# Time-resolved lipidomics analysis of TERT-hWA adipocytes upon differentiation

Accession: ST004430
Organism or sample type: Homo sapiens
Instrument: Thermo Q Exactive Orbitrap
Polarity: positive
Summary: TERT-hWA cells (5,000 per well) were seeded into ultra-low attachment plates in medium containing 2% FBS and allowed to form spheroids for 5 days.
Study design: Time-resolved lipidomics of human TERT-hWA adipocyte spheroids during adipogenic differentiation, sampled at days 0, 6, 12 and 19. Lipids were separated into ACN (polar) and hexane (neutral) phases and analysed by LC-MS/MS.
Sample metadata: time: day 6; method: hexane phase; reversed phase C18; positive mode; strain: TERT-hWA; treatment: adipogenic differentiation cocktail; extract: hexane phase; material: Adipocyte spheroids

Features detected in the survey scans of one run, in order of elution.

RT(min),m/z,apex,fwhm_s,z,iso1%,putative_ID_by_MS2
24.21,569.434,5.0e5,265,1,37,
26.87,526.362,5.9e5,319,-,-,
26.96,351.578,4.5e5,207,-,-,
26.96,385.274,2.7e5,869,-,-,
27.09,548.505,4.7e6,626,1,39,
27.09,384.773,5.4e5,876,-,-,
27.09,314.147,5.2e5,866,-,-,
27.14,369.126,5.1e5,828,-,-,
27.18,280.163,1.1e6,868,-,-,
27.18,313.193,5.8e5,927,-,-,
27.23,304.249,9.0e5,607,-,-,C16H34NO4+
27.23,351.244,6.3e5,236,-,-,
27.27,313.144,2.3e6,887,-,-,
27.40,526.864,4.0e5,252,-,-,
27.40,331.203,2.8e5,563,1,35,
27.45,297.243,2.8e5,952,-,-,
27.62,327.078,9.2e5,866,1,21,
27.62,271.146,4.9e5,723,-,-,
27.67,251.186,8.0e5,1316,-,-,C12H27O5+
27.71,267.196,3.1e5,1072,-,-,
27.76,394.353,4.7e5,1225,-,-,C21H48NO5+
27.76,424.364,3.3e5,1190,-,-,
27.76,350.327,3.2e5,1276,-,-,C19H44NO4+
27.84,279.159,6.3e6,890,-,-,C16H23O4+
27.89,259.191,5.5e5,868,-,-,
27.89,287.222,4.9e5,607,-,-,
27.89,545.340,4.3e5,755,-,-,
27.89,288.956,3.8e5,467,-,-,
27.93,277.129,4.4e5,914,1,17,C12H21O7+
27.98,438.380,5.2e5,1214,-,-,C23H52NO6+
28.02,482.406,4.3e5,1265,-,-,C25H56NO7+
28.07,492.406,4.5e5,609,-,-,C30H54NO4+
28.15,329.005,2.0e6,868,-,-,
28.15,331.003,6.5e5,733,-,-,
29.34,284.962,1.1e6,512,1,9,C6H12Cl3O4P [M+H]+
29.87,526.432,3.4e5,1203,-,-,C27H60NO8+
29.92,327.008,2.1e6,919,-,-,
30.80,330.220,2.8e5,1319,-,-,
31.60,267.172,3.2e5,1236,-,-,
31.64,383.205,4.7e5,725,-,-,C18H32NaO7+
